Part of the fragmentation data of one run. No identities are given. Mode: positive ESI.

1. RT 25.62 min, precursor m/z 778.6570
peak;mass;Relative intensity %
1;731.5918;6
2;743.5410;100
3;760.5614;11
4;761.5360;23

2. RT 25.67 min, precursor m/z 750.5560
peak;mass;Relative intensity %
1;364.3232;17
2;365.2872;8
3;366.2255;4
4;370.1771;4
5;387.3577;7
6;390.3576;7
7;479.4193;22
8;493.4884;7
9;507.4576;15
10;532.2649;4
11;632.6151;4
12;662.6925;7
13;663.4554;11
14;665.1064;9
15;687.5252;7
16;689.8073;7
17;690.7296;9
18;692.4337;8
19;703.5875;11
20;704.8707;4
21;712.5883;4
22;714.5045;6
23;715.6243;25
24;731.8550;13
25;732.5578;34
26;733.6718;31
27;741.3921;7
28;750.5588;100

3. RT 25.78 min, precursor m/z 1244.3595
peak;mass;Relative intensity %
1;337.2626;7
2;621.6454;7
3;783.9492;11
4;812.4877;7
5;859.7080;9
6;884.1194;14
7;886.8011;12
8;920.2596;16
9;953.8250;8
10;988.3092;13
11;1049.8284;11
12;1054.5519;10
13;1125.0560;5
14;1127.2297;14
15;1153.5734;20
16;1158.0201;39
17;1160.7065;22
18;1185.7372;27
19;1187.1815;7
20;1191.3007;7
21;1204.2854;7
22;1210.7374;10
23;1214.8950;23
24;1225.7529;8
25;1227.0027;100
26;1228.0812;84
27;1229.0935;21
28;1237.8834;32

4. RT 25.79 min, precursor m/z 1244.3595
peak;mass;Relative intensity %
1;575.8414;15
2;599.3141;7
3;631.3780;7
4;821.8085;9
5;877.7017;9
6;923.8855;7
7;924.5295;8
8;939.8936;14
9;952.0352;7
10;959.7293;13
11;993.8755;14
12;1011.0560;12
13;1016.4466;14
14;1051.8767;7
15;1059.0951;17
16;1065.9724;16
17;1071.9901;7
18;1074.0513;7
19;1077.9807;34
20;1083.8748;7
21;1153.7974;8
22;1168.6418;17
23;1183.8845;54
24;1185.1498;13
25;1186.7870;9
26;1201.0691;12
27;1225.8262;100
28;1226.9401;71

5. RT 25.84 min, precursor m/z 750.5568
peak;mass;Relative intensity %
1;361.1915;11
2;364.2003;22
3;390.2642;47
4;392.3815;8
5;415.2150;7
6;451.4847;7
7;479.3457;26
8;493.3983;18
9;494.4606;7
10;507.4615;19
11;522.5497;7
12;592.5923;9
13;640.4550;8
14;663.4124;33
15;664.6178;9
16;665.4654;11
17;676.2341;7
18;687.5847;13
19;689.6375;8
20;690.4554;22
21;691.4740;11
22;692.4791;13
23;714.7261;25
24;715.5861;49
25;723.4919;12
26;731.7153;27
27;732.6085;100
28;733.4820;45

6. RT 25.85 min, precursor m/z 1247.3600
peak;mass;Relative intensity %
1;611.4914;19
2;627.7081;19
3;667.2109;19
4;692.5251;19
5;947.7039;19
6;1037.9829;40
7;1111.2877;22
8;1125.9814;43
9;1129.9738;24
10;1136.6960;35
11;1162.3881;21
12;1168.8755;20
13;1182.8776;29
14;1185.1113;29
15;1186.0773;30
16;1187.1990;39
17;1188.1392;27
18;1189.9108;28
19;1191.0088;60
20;1198.1782;17
21;1201.7681;31
22;1204.5149;16
23;1206.9478;22
24;1211.8877;38
25;1214.7004;28
26;1228.9855;100
27;1230.1156;86
28;1238.3990;17

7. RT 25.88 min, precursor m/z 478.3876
peak;mass;Relative intensity %
1;241.1490;12
2;293.0782;7
3;297.2066;9
4;325.3463;9
5;343.1108;16
6;347.2507;14
7;349.2245;18
8;357.1669;11
9;365.2214;9
10;390.4530;10
11;391.3117;10
12;393.1297;9
13;403.2899;9
14;404.2240;12
15;405.1847;18
16;417.3749;8
17;418.2500;33
18;419.2686;42
19;420.2054;22
20;421.2094;9
21;435.2187;10
22;437.1700;8
23;442.3248;10
24;443.2998;14
25;459.3264;9
26;460.3072;100
27;461.2555;85
28;462.1114;7

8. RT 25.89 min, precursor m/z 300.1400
peak;mass;Relative intensity %
1;85.1184;8
2;89.0837;3
3;93.0388;3
4;98.0620;6
5;98.9082;4
6;111.1063;6
7;123.0945;4
8;140.0666;3
9;141.1476;8
10;150.9319;3
11;155.8078;5
12;162.1944;5
13;167.9902;8
14;185.1324;6
15;200.1382;13
16;209.2365;7
17;212.2321;6
18;222.1198;20
19;236.9133;19
20;240.1057;4
21;240.9869;6
22;245.0876;2
23;247.1539;5
24;264.1167;6
25;268.2378;7
26;282.0805;43
27;283.0921;97
28;300.1373;100

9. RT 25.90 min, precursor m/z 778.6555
peak;mass;Relative intensity %
1;99.0684;7
2;133.0997;8
3;150.1592;7
4;180.8352;9
5;184.0732;99
6;193.0168;8
7;206.9686;9
8;208.1949;8
9;209.0116;20
10;221.0479;83
11;225.0065;13
12;237.0427;100
13;239.0585;58
14;244.0838;8
15;253.0372;59
16;255.0531;24
17;271.0476;19
18;386.2759;8
19;387.2886;86
20;389.3107;11
21;392.2899;18
22;420.1823;9
23;495.6757;8
24;542.7117;8
25;585.7615;9
26;599.4660;8
27;653.6921;8
28;677.1541;9

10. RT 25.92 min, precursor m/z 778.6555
peak;mass;Relative intensity %
1;392.2523;3
2;731.5939;5
3;743.5604;100
4;760.5535;11
5;761.5562;24
6;762.9016;2

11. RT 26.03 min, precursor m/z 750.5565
peak;mass;Relative intensity %
1;339.0562;7
2;361.3328;19
3;364.2522;13
4;390.2263;69
5;479.2827;10
6;494.4023;15
7;502.5526;9
8;507.3783;18
9;527.3146;8
10;600.1026;8
11;609.4801;12
12;662.3029;11
13;663.5993;18
14;664.9122;11
15;665.7250;12
16;687.4932;17
17;689.6307;10
18;690.4882;37
19;692.2285;27
20;703.5051;8
21;706.4775;10
22;707.4872;14
23;714.5753;19
24;715.5410;55
25;721.9653;8
26;731.7404;58
27;732.5458;100
28;733.4736;77

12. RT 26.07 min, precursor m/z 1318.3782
peak;mass;Relative intensity %
1;725.6487;21
2;744.7318;37
3;883.8651;54
4;926.2593;28
5;957.5555;28
6;968.2347;49
7;993.8840;40
8;996.8973;78
9;1018.0551;22
10;1019.7113;51
11;1048.9508;49
12;1057.7994;29
13;1116.0933;44
14;1173.1632;33
15;1175.3340;37
16;1180.1766;59
17;1183.4993;83
18;1205.4508;42
19;1231.1195;81
20;1232.8531;48
21;1258.9677;76
22;1266.8201;22
23;1268.8885;19
24;1277.8799;23
25;1288.1393;33
26;1300.9539;36
27;1302.2150;100
28;1302.8678;30

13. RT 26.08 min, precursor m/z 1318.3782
peak;mass;Relative intensity %
1;479.3778;17
2;571.7484;22
3;583.5311;19
4;775.5993;15
5;931.8461;17
6;955.5940;12
7;997.9497;10
8;1013.8530;16
9;1051.9803;21
10;1103.9202;14
11;1113.3470;11
12;1118.3643;29
13;1123.9122;16
14;1162.7855;27
15;1187.2816;16
16;1202.0304;28
17;1205.7111;15
18;1230.2872;45
19;1257.4404;56
20;1265.7736;22
21;1272.0433;20
22;1274.3038;9
23;1281.6531;13
24;1283.0277;14
25;1285.9579;16
26;1291.2814;12
27;1300.1099;100
28;1301.2627;63

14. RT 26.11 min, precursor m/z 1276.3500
peak;mass;Relative intensity %
1;265.0141;3
2;267.0982;4
3;281.1145;37
4;295.1531;5
5;299.0363;4
6;325.0208;13
7;327.0031;6
8;341.0056;36
9;343.1961;2
10;345.0001;4
11;355.0381;100
12;359.0056;7
13;369.1073;7
14;415.0366;12
15;428.4022;5
16;429.0801;99
17;503.0388;53
18;577.1830;4
19;1216.2035;2
20;1241.1362;5
21;1243.1241;2
22;1258.0597;6
23;1259.0820;10

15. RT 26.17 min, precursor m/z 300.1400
peak;mass;Relative intensity %
1;123.0277;6
2;139.9458;3
3;149.0806;4
4;156.9688;6
5;158.0394;9
6;181.0516;15
7;182.0869;7
8;214.1658;5
9;221.0866;5
10;230.0964;14
11;237.1047;8
12;240.1313;23
13;242.1275;24
14;254.0750;8
15;255.0832;4
16;257.9168;20
17;263.9940;11
18;282.1353;100
19;283.1533;85
20;283.8383;7

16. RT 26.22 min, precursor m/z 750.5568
peak;mass;Relative intensity %
1;267.2684;8
2;364.2184;45
3;365.2083;51
4;366.2939;19
5;385.1542;8
6;386.2632;22
7;387.1805;21
8;494.3815;13
9;512.4886;12
10;661.7461;8
11;663.2195;30
12;663.9840;18
13;665.1728;16
14;687.3018;22
15;688.9508;9
16;689.7427;12
17;690.4633;39
18;691.4526;9
19;692.4439;33
20;693.2087;10
21;714.7690;11
22;715.5267;58
23;716.4583;10
24;718.6006;8
25;721.1879;8
26;731.7278;42
27;732.5833;100
28;733.5969;46

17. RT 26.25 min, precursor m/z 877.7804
peak;mass;Relative intensity %
1;423.2773;14
2;424.2652;4
3;425.2978;15
4;451.2592;26
5;453.2742;63
6;469.2341;21
7;501.4257;3
8;521.4831;7
9;522.4442;4
10;523.4137;100
11;524.4442;2
12;544.5281;2
13;572.5305;7
14;599.4175;10
15;665.5520;4
16;668.5110;6
17;682.4425;3
18;683.5817;21
19;693.5639;13
20;694.5064;29
21;711.7545;4
22;712.5490;8
23;728.5504;5
24;756.5256;2
25;817.5561;3
26;843.7084;7
27;859.5925;5
28;860.6605;4

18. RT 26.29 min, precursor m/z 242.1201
peak;mass;Relative intensity %
1;81.0134;3
2;98.0537;6
3;114.0465;9
4;126.0400;6
5;129.0629;3
6;133.1733;3
7;142.1034;7
8;143.0487;6
9;168.1448;12
10;169.0829;28
11;169.9984;8
12;171.2150;5
13;172.1164;3
14;172.9119;4
15;180.0764;5
16;182.0479;91
17;182.9335;13
18;184.1847;16
19;185.1457;4
20;193.9798;5
21;195.2440;4
22;196.0539;16
23;200.0812;16
24;206.2064;8
25;213.9817;6
26;223.1971;10
27;224.1776;100
28;225.2016;21

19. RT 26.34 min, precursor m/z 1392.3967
peak;mass;Relative intensity %
1;612.5787;15
2;785.7231;21
3;810.6958;30
4;994.4771;41
5;1048.7047;71
6;1054.0312;29
7;1057.8860;15
8;1080.7808;37
9;1108.1807;37
10;1148.9227;24
11;1161.0687;22
12;1234.3922;16
13;1241.2998;31
14;1248.8209;25
15;1292.3029;24
16;1308.0032;45
17;1328.9951;27
18;1332.2256;34
19;1333.4755;16
20;1334.2148;28
21;1342.3817;19
22;1343.1431;31
23;1350.1498;24
24;1363.2419;29
25;1371.1840;19
26;1374.9087;96
27;1375.6744;100
28;1377.0675;51

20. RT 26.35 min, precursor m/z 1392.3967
peak;mass;Relative intensity %
1;413.4919;14
2;828.6193;29
3;1024.9305;28
4;1047.5665;31
5;1057.9564;15
6;1078.0980;17
7;1148.3392;63
8;1149.0392;16
9;1162.1150;27
10;1176.2158;22
11;1181.1050;20
12;1234.2808;32
13;1237.8556;33
14;1242.0398;17
15;1280.0052;28
16;1288.0305;17
17;1292.8696;21
18;1296.8132;27
19;1297.9630;28
20;1305.0242;19
21;1318.0507;17
22;1332.0903;49
23;1340.3146;20
24;1348.2535;15
25;1373.8682;34
26;1375.1368;100
27;1377.1128;23
28;1379.5275;27

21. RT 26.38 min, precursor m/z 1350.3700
peak;mass;Relative intensity %
1;280.9839;15
2;295.0533;4
3;324.9749;11
4;326.9705;7
5;341.0734;35
6;345.0240;3
7;354.9962;90
8;358.8954;8
9;369.0637;4
10;414.9837;11
11;428.9980;100
12;502.9896;48
13;577.0939;4
14;1282.8976;2
15;1290.1493;5
16;1299.0610;2
17;1314.4745;4
18;1316.5726;5
19;1332.1311;8
20;1333.0422;2

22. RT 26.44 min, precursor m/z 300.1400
peak;mass;Relative intensity %
1;111.0079;5
2;134.9466;3
3;147.1026;8
4;148.0602;4
5;154.8428;5
6;158.9998;6
7;168.0070;5
8;169.9977;13
9;181.0857;7
10;182.1038;7
11;210.1502;4
12;212.0841;8
13;220.1197;4
14;223.0087;7
15;225.1060;13
16;228.1214;3
17;235.0343;8
18;240.0218;17
19;242.2145;7
20;243.2867;6
21;245.2548;8
22;247.1546;8
23;254.1371;8
24;256.2720;7
25;259.2935;7
26;268.9819;8
27;282.1079;50
28;283.1427;100

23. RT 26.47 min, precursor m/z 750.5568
peak;mass;Relative intensity %
1;338.3844;5
2;361.3517;32
3;364.3531;15
4;369.1691;3
5;387.3683;6
6;390.3096;100
7;392.3386;6
8;548.4923;3
9;588.4902;3
10;607.4388;3
11;609.4922;4
12;620.5546;4
13;663.6984;4
14;665.0878;8
15;665.6959;4
16;687.4254;5
17;689.7697;4
18;690.4490;9
19;691.4739;3
20;692.5675;10
21;714.5547;6
22;715.5325;15
23;718.5363;3
24;731.7223;8
25;732.5753;60
26;733.5066;13
27;734.1323;4
28;741.8646;4

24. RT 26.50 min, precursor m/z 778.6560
peak;mass;Relative intensity %
1;507.4218;3
2;731.4775;7
3;742.6609;7
4;743.5549;100
5;760.6008;11
6;761.5299;24
7;762.2593;2

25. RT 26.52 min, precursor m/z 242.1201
peak;mass;Relative intensity %
1;81.0482;4
2;98.0585;16
3;121.1638;4
4;126.0598;3
5;131.0218;6
6;138.0836;6
7;139.1453;5
8;140.0526;8
9;146.0825;5
10;152.1181;3
11;154.0380;3
12;164.2021;3
13;168.1119;7
14;169.1210;21
15;170.1741;3
16;181.9837;61
17;182.9857;17
18;184.1056;19
19;185.9756;4
20;189.0685;3
21;197.1550;3
22;198.0444;3
23;199.0106;7
24;200.0286;15
25;206.1984;5
26;214.2406;5
27;224.0033;100
28;225.0937;33

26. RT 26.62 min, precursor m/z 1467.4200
peak;mass;Relative intensity %
1;1132.9471;13
2;1133.7491;27
3;1211.3109;13
4;1312.7142;5
5;1379.3206;22
6;1392.8926;17
7;1422.8849;28
8;1450.0205;100

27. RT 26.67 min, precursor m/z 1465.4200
peak;mass;Relative intensity %
1;729.2179;12
2;795.8802;10
3;805.4359;8
4;837.8928;11
5;1044.6058;8
6;1057.0828;13
7;1077.5059;9
8;1121.2341;12
9;1131.1906;19
10;1137.0087;13
11;1189.7961;21
12;1210.8868;27
13;1224.0601;8
14;1231.1541;13
15;1232.4576;8
16;1243.8055;12
17;1293.1542;14
18;1333.0024;17
19;1367.3099;31
20;1376.1605;13
21;1391.2322;35
22;1403.2985;11
23;1405.4159;29
24;1419.8019;8
25;1429.1522;20
26;1447.1416;100
27;1448.0721;42
28;1451.4165;22

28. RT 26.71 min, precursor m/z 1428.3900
peak;mass;Relative intensity %
1;324.9573;40
2;341.0495;36
3;342.0260;34
4;342.9840;16
5;354.9520;73
6;356.0121;47
7;357.0502;66
8;359.0185;15
9;385.1956;14
10;428.9572;64
11;429.9182;87
12;431.0245;100
13;432.0106;29
14;445.3071;14
15;503.2266;33
16;505.1299;45
17;506.1703;14
18;1095.9507;16
19;1122.1450;18
20;1232.9558;15
21;1335.8647;23
22;1342.5670;15
23;1371.2141;23
24;1382.9023;22
25;1389.5493;14
26;1397.9286;14
27;1409.9202;83
28;1411.0535;77

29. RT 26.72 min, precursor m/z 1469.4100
peak;mass;Relative intensity %
1;437.0608;40
2;555.4421;30
3;718.5868;23
4;817.6731;13
5;823.8655;24
6;1091.1122;23
7;1149.6421;16
8;1151.4304;13
9;1206.1678;17
10;1206.9403;47
11;1247.4537;16
12;1275.0278;20
13;1283.1884;13
14;1339.4565;20
15;1355.5763;87
16;1381.3170;39
17;1402.7869;11
18;1404.7865;22
19;1409.3108;28
20;1410.3373;13
21;1411.0979;30
22;1411.8643;56
23;1425.2472;36
24;1432.9528;37
25;1434.4718;33
26;1441.9506;20
27;1450.9608;66
28;1451.8922;100

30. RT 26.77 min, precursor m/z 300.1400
peak;mass;Relative intensity %
1;95.0396;10
2;114.0139;15
3;137.0738;7
4;143.8373;5
5;151.9946;19
6;152.8564;3
7;158.1044;9
8;160.0985;8
9;167.1943;7
10;168.1845;4
11;179.0649;15
12;194.1083;7
13;196.0830;4
14;212.8749;4
15;223.2136;4
16;239.3024;8
17;240.2522;4
18;241.1488;14
19;242.1492;33
20;244.2753;2
21;245.0676;24
22;265.1836;6
23;282.1733;61
24;283.2425;100

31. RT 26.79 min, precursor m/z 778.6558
peak;mass;Relative intensity %
1;392.2529;4
2;393.2758;4
3;394.2943;2
4;731.5242;7
5;742.9777;11
6;743.6099;100
7;760.5903;12
8;761.5618;24
9;762.7014;3

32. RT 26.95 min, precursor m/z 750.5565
peak;mass;Relative intensity %
1;274.2829;15
2;409.0740;16
3;436.4114;11
4;495.5019;15
5;554.1746;13
6;579.4866;14
7;609.6874;11
8;620.4603;15
9;629.3334;14
10;662.4459;12
11;663.5229;15
12;665.4765;27
13;672.4774;12
14;674.6696;13
15;676.3802;14
16;687.2087;28
17;689.7592;11
18;690.5532;63
19;692.5617;19
20;704.4615;15
21;706.7182;11
22;713.6780;18
23;714.9127;23
24;715.6262;21
25;731.7242;59
26;732.6290;100
27;733.4968;83
28;741.5701;19

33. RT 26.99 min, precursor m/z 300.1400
peak;mass;Relative intensity %
1;84.0955;7
2;98.0463;23
3;101.0609;19
4;105.1264;5
5;110.0820;17
6;113.9864;75
7;123.1024;25
8;128.1068;15
9;136.0033;11
10;141.9360;12
11;151.0357;30
12;197.1029;7
13;209.9591;5
14;230.0821;16
15;240.1295;15
16;241.0001;4
17;253.1236;11
18;256.1714;20
19;257.2055;30
20;259.2433;12
21;265.1743;3
22;272.3029;24
23;282.1989;100

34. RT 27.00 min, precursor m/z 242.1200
peak;mass;Relative intensity %
1;88.0896;3
2;98.0403;13
3;122.1316;7
4;124.0732;4
5;127.9752;4
6;136.0956;4
7;138.1570;3
8;144.1645;3
9;154.0529;7
10;156.1266;4
11;169.1635;46
12;171.1682;4
13;172.1210;4
14;180.0793;5
15;182.0251;98
16;183.1190;18
17;184.0887;8
18;185.0631;3
19;199.1222;5
20;200.0074;11
21;201.1013;3
22;206.1302;20
23;207.7611;6
24;211.2533;4
25;214.2064;7
26;223.2690;27
27;224.0965;100
28;225.1369;37

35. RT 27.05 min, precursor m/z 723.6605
peak;mass;Relative intensity %
1;311.2175;3
2;327.2445;4
3;337.1980;3
4;367.3157;50
5;369.3451;43
6;385.3042;46
7;399.4083;5
8;417.4485;4
9;477.3253;4
10;491.3894;3
11;516.5260;5
12;533.3641;4
13;565.4594;4
14;575.1570;3
15;593.3794;3
16;649.4738;8
17;656.6781;6
18;663.5298;13
19;664.3835;6
20;665.5207;7
21;672.5808;3
22;687.3911;7
23;688.6223;9
24;689.5533;8
25;704.7620;12
26;705.7206;100
27;706.5463;36
28;707.5741;5

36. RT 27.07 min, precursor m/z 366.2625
peak;mass;Relative intensity %
1;123.0085;8
2;152.9733;7
3;164.1144;6
4;203.0155;5
5;212.1831;7
6;236.1432;9
7;237.0312;7
8;253.1744;5
9;255.2352;7
10;263.1317;9
11;264.0888;6
12;279.1819;14
13;293.1411;7
14;294.2434;5
15;303.0162;9
16;305.2029;7
17;306.1823;28
18;307.1750;17
19;308.1948;17
20;309.1529;13
21;310.3625;6
22;322.1364;8
23;330.1917;13
24;331.2405;8
25;338.3801;6
26;348.2439;100
27;349.2997;76
28;350.1625;7

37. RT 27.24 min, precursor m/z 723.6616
peak;mass;Relative intensity %
1;257.1934;4
2;367.3825;13
3;368.2023;2
4;369.4067;100
5;379.8669;3
6;385.3757;10
7;403.3615;4
8;433.3485;3
9;473.1813;2
10;533.3284;3
11;537.4357;2
12;591.5285;4
13;639.1779;6
14;647.5401;4
15;649.3941;6
16;663.4966;5
17;664.4243;6
18;665.4056;5
19;666.4122;4
20;687.7507;6
21;688.6714;3
22;689.6280;4
23;692.6917;3
24;704.9995;8
25;705.7178;32
26;706.6376;20
27;707.5474;3
28;715.4247;3

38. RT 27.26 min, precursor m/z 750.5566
peak;mass;Relative intensity %
1;211.9949;9
2;462.4150;10
3;494.4298;11
4;546.5392;13
5;548.5499;9
6;608.5205;9
7;616.6115;9
8;620.4097;12
9;636.5809;10
10;656.5573;11
11;662.5427;18
12;663.5072;10
13;672.6479;10
14;674.1903;14
15;675.5005;14
16;687.7156;15
17;688.5784;9
18;689.9123;15
19;690.7206;43
20;691.4029;10
21;692.4390;20
22;704.5055;13
23;714.5614;18
24;715.6045;37
25;731.9989;73
26;732.7227;100
27;733.6055;50
28;741.5285;11

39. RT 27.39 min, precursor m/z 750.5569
peak;mass;Relative intensity %
1;328.2013;7
2;340.2481;6
3;479.2853;6
4;507.1401;6
5;521.5295;7
6;542.4041;6
7;559.3882;11
8;604.4274;6
9;663.5012;8
10;664.5593;5
11;676.5862;6
12;684.8477;9
13;688.2784;11
14;689.5197;9
15;690.4710;34
16;691.8210;16
17;692.5424;15
18;704.3271;6
19;709.3367;5
20;713.7253;11
21;714.7433;5
22;715.5008;22
23;731.6995;22
24;732.5184;100
25;733.4848;17
26;739.5387;7
27;741.5676;7
28;742.5362;9

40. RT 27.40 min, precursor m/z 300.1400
peak;mass;Relative intensity %
1;97.9913;10
2;109.0569;6
3;112.0863;8
4;114.0842;37
5;121.1168;3
6;130.0344;5
7;153.0166;12
8;161.0655;4
9;168.0909;7
10;171.1814;6
11;184.1774;11
12;198.9701;4
13;211.0789;5
14;225.1182;3
15;226.1933;12
16;237.2872;5
17;239.1970;3
18;240.2656;25
19;241.1194;12
20;244.2458;4
21;246.0680;5
22;254.2080;14
23;255.1503;13
24;258.1897;25
25;264.1347;5
26;271.9516;4
27;282.1222;61
28;283.1039;100

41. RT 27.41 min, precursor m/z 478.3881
peak;mass;Relative intensity %
1;123.0855;6
2;155.0585;6
3;237.0860;6
4;297.1786;7
5;343.1913;13
6;346.8280;7
7;349.2180;18
8;365.2281;12
9;391.2763;13
10;393.1604;8
11;403.3964;11
12;404.3583;13
13;405.3029;19
14;415.2062;11
15;417.2408;6
16;418.2561;34
17;419.1826;26
18;420.3157;18
19;421.3051;10
20;427.3578;6
21;432.4424;7
22;434.3613;5
23;436.3102;5
24;437.2001;6
25;442.3197;12
26;443.2857;17
27;460.2834;100
28;461.2762;72

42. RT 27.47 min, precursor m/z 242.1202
peak;mass;Relative intensity %
1;98.0323;18
2;108.9849;7
3;111.8798;5
4;128.0541;4
5;139.9808;6
6;142.1294;12
7;143.1274;10
8;152.1424;5
9;153.1185;8
10;154.1527;5
11;169.0999;41
12;181.0354;7
13;182.0066;89
14;183.0817;21
15;184.0972;12
16;185.1989;7
17;186.1338;5
18;195.8623;17
19;199.1368;9
20;199.9042;26
21;201.2583;6
22;206.0378;19
23;207.0445;5
24;213.1452;7
25;214.0357;7
26;223.1301;12
27;224.0690;100
28;225.0272;51

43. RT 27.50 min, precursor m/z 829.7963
peak;mass;Relative intensity %
1;523.5192;50
2;524.4439;7
3;570.5553;100
4;571.3501;19
5;812.7421;7

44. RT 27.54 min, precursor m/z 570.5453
peak;mass;Relative intensity %
1;121.0411;3
2;123.0855;5
3;125.1006;3
4;135.0840;10
5;137.1450;6
6;149.0454;7
7;151.1696;4
8;163.1704;3
9;172.1948;4
10;207.1182;5
11;225.1540;43
12;254.3041;26
13;272.2920;100
14;273.2709;2
15;299.2481;23
16;328.3288;18
17;496.4914;11
18;514.4852;3

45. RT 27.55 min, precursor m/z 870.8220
peak;mass;Relative intensity %
1;282.9956;27
2;403.2592;12
3;423.2828;15
4;455.3551;44
5;457.8795;21
6;546.3357;54
7;551.5151;26
8;589.2938;29
9;613.3559;20
10;640.5667;22
11;670.1685;13
12;672.7296;19
13;675.4711;19
14;712.5494;24
15;716.6956;18
16;782.8802;24
17;783.5893;14
18;797.2626;18
19;806.8448;19
20;811.3761;38
21;812.8101;61
22;824.6836;48
23;826.9677;26
24;834.6223;12
25;839.1946;24
26;851.7830;37
27;852.9194;100
28;853.7929;21

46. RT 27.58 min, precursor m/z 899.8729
peak;mass;Relative intensity %
1;274.1451;6
2;277.0962;7
3;382.9958;6
4;421.2308;6
5;531.3616;8
6;570.7501;8
7;571.5542;7
8;577.4936;47
9;578.4564;100
10;599.7348;8
11;600.6253;11
12;602.6124;7
13;625.3203;18
14;626.5599;11
15;665.7599;6
16;677.3742;7
17;709.5078;6
18;783.4123;6
19;825.6640;6
20;827.5598;14
21;837.6825;7
22;840.9512;14
23;863.9001;19
24;864.6447;12
25;869.2614;7
26;881.7523;56
27;882.6741;73
28;883.3168;10

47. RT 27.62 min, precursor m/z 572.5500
peak;mass;Relative intensity %
1;121.0660;5
2;122.9869;6
3;135.0125;12
4;136.0066;9
5;137.0840;6
6;149.0043;7
7;150.0181;5
8;151.0283;6
9;158.1054;5
10;163.0149;5
11;172.1125;4
12;207.1754;5
13;225.1063;49
14;226.1343;40
15;227.2131;5
16;254.2025;24
17;255.3150;24
18;272.2296;94
19;273.2108;100
20;274.2266;13
21;299.1640;11
22;300.1947;11
23;328.2829;13
24;329.2581;22
25;330.3377;4
26;497.4745;16
27;498.4456;4
28;515.4423;4

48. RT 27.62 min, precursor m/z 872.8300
peak;mass;Relative intensity %
1;270.2879;6
2;309.3010;35
3;497.1795;9
4;503.2559;7
5;523.4733;15
6;539.3010;12
7;551.4701;62
8;570.4213;36
9;573.4337;37
10;575.4894;43
11;577.5181;23
12;599.5918;32
13;601.4440;30
14;676.4189;7
15;731.6854;7
16;749.5076;6
17;753.6981;8
18;768.8754;11
19;773.6952;7
20;785.7051;7
21;790.7399;8
22;812.7692;35
23;822.8120;6
24;826.7657;12
25;830.1044;6
26;837.5827;8
27;854.7545;84
28;855.6458;100

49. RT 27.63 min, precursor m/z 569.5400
peak;mass;Relative intensity %
1;120.9866;5
2;123.0530;6
3;125.0584;3
4;135.0067;11
5;137.0379;7
6;144.1676;2
7;149.0465;6
8;151.0579;5
9;153.0873;3
10;158.1471;4
11;163.1146;4
12;172.1751;4
13;207.1771;5
14;225.1668;49
15;253.2569;2
16;254.2671;27
17;272.2943;100
18;283.2562;2
19;299.2584;10
20;328.3239;17
21;496.4816;10
22;514.5255;3

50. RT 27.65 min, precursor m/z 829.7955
peak;mass;Relative intensity %
1;523.4741;21
2;524.4471;36
3;569.7307;3
4;570.5659;48
5;571.5230;100
6;813.6675;7

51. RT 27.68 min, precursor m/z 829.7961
peak;mass;Relative intensity %
1;95.0853;7
2;109.1010;4
3;121.1011;2
4;123.1169;3
5;225.2212;10
6;254.2855;2
7;272.2964;6
8;299.2581;2
9;523.4717;43
10;570.5473;100

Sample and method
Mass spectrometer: LTQ Velos ETD
Preparation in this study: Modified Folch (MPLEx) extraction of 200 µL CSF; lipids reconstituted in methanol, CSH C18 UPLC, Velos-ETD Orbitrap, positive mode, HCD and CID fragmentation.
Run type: pooled QC
Method: lipidomics LC-MS/MS positive mode
Study: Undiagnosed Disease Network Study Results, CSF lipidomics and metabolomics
